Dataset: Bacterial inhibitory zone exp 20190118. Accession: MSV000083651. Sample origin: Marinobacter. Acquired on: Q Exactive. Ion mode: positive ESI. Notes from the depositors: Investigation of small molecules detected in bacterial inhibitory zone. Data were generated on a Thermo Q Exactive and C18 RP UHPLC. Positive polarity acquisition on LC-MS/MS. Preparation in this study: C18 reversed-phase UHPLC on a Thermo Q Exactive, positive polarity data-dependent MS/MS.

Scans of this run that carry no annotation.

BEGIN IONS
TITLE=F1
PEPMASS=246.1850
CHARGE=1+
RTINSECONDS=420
124.087 14
229.100 2
231.162 2
246.185 100
END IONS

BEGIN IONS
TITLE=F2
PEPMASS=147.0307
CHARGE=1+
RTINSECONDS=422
56.965 3
64.928 4
91.054 7
97.007 4
105.954 4
119.086 3
122.019 6
123.964 25
124.015 100
142.025 8
END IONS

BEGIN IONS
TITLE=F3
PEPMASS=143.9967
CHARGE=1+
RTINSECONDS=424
56.965 9
60.958 3
62.929 5
70.013 23
79.018 100
84.960 25
88.023 49
97.007 3
103.955 4
120.965 6
121.966 33
122.019 31
END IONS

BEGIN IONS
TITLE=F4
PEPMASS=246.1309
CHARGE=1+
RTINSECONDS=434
71.942 5
99.864 6
124.087 42
150.038 7
225.942 6
229.101 12
239.765 5
246.131 100
END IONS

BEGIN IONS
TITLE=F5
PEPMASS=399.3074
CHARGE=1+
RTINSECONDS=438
57.070 3
64.978 9
77.049 3
91.868 4
194.935 9
262.923 5
282.068 4
399.308 100
END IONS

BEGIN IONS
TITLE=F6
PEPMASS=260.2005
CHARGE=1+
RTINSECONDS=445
66.510 4
69.511 5
118.853 6
165.571 5
219.156 6
260.201 100
END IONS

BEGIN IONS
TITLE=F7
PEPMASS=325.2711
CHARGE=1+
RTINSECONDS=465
57.070 11
71.086 9
85.101 6
308.294 7
325.272 100
END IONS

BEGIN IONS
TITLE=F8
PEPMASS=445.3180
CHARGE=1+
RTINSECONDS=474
252.091 6
404.292 100
405.296 15
422.302 35
END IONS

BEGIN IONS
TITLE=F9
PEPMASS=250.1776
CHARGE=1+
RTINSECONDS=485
69.963 5
104.015 7
182.893 6
193.083 31
250.178 100
END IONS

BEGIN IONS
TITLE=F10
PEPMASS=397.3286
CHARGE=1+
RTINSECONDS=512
64.968 5
261.720 6
372.742 7
397.329 100
END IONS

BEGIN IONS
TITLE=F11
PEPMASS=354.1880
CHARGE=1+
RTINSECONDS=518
57.070 15
61.011 6
71.086 18
79.022 5
85.101 6
90.977 6
94.115 5
95.016 8
109.996 5
119.085 6
194.981 5
228.048 15
354.189 100
END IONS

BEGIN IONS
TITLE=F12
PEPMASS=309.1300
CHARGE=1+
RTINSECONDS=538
91.865 28
123.041 50
129.032 27
184.889 100
193.084 31
209.802 26
237.109 33
273.900 27
281.294 27
END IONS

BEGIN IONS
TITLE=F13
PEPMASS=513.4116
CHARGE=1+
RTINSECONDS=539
115.054 8
130.943 6
131.125 7
161.918 7
163.992 6
165.186 6
167.994 11
231.117 16
256.264 15
513.413 100
END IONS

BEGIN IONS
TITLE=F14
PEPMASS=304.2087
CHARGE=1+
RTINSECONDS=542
59.527 5
65.267 4
71.392 4
75.722 5
88.451 5
89.565 4
90.228 5
115.274 4
129.221 5
132.274 6
150.911 5
201.415 5
229.440 5
304.209 100
END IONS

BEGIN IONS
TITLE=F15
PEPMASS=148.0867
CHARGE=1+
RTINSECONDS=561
123.964 16
124.968 18
148.087 100
END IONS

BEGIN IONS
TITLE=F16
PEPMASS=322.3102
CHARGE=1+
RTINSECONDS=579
122.027 5
156.915 5
221.254 6
322.310 100
END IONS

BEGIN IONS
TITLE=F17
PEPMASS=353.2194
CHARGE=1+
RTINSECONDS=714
83.061 5
90.977 4
124.087 19
148.087 19
230.140 100
231.143 6
END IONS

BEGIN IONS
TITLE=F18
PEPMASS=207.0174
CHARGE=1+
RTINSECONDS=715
115.964 100
116.972 5
133.975 27
148.087 4
165.113 4
165.991 7
184.002 11
END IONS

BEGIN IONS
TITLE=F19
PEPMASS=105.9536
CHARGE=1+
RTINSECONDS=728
56.965 5
60.987 13
64.928 30
64.955 3
65.941 18
78.997 27
97.008 100
99.003 8
END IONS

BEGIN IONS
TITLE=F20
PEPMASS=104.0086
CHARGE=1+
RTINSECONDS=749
60.987 12
78.997 22
84.960 5
97.008 100
99.003 8
END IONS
